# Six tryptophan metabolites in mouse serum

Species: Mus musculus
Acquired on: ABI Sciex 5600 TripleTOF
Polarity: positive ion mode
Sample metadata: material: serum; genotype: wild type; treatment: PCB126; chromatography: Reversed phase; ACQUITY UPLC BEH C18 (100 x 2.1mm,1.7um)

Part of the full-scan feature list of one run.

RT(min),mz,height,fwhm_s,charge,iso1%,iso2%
10.18,847.426,4.0e2,10,-,-,-
10.18,875.230,4.0e2,14,-,-,-
10.18,406.127,3.6e2,21,-,-,-
10.18,393.297,3.4e2,88,-,-,-
10.22,383.204,8.6e2,12,-,-,-
10.22,327.179,7.1e2,78,-,-,-
10.22,357.300,6.7e2,67,-,-,-
10.22,375.218,6.2e2,10,-,-,-
10.22,614.411,6.0e2,29,-,-,-
10.22,366.134,6.0e2,17,-,-,-
10.22,128.951,5.9e2,21,-,-,-
10.22,744.514,5.6e2,10,-,-,-
10.22,934.164,5.4e2,12,-,-,-
10.22,684.420,5.3e2,12,-,-,-
10.22,715.518,4.7e2,14,-,-,-
10.22,722.489,4.0e2,12,-,-,-
10.22,343.211,3.7e2,14,-,-,-
10.22,978.249,3.4e2,12,-,-,-
10.22,772.513,3.0e2,24,-,-,-
10.22,364.227,2.9e2,17,-,-,-
10.22,55.008,2.5e2,24,-,-,-
10.22,335.216,2.5e2,24,-,-,-
10.22,309.168,2.3e2,29,-,-,-
10.26,477.304,5.4e2,21,-,-,-
10.26,338.219,4.2e2,145,-,-,-
10.26,385.220,3.3e2,43,-,-,-
10.34,226.180,1.4e3,10,-,-,-
10.34,244.191,9.3e2,10,-,-,-
10.38,361.186,8.9e2,7,-,-,-
10.38,341.193,2.8e2,12,-,-,-
10.42,387.236,1.5e3,38,-,-,-
10.42,683.457,8.8e2,14,-,-,-
10.42,521.331,8.6e2,19,-,-,-
10.42,379.283,8.5e2,45,-,-,-
10.42,395.262,8.5e2,29,-,-,-
10.42,236.163,8.3e2,10,-,-,-
10.42,382.282,8.1e2,7,-,-,-
10.42,503.319,7.3e2,12,-,-,-
10.42,565.355,7.0e2,21,-,-,-
10.42,468.323,4.2e2,81,-,-,-
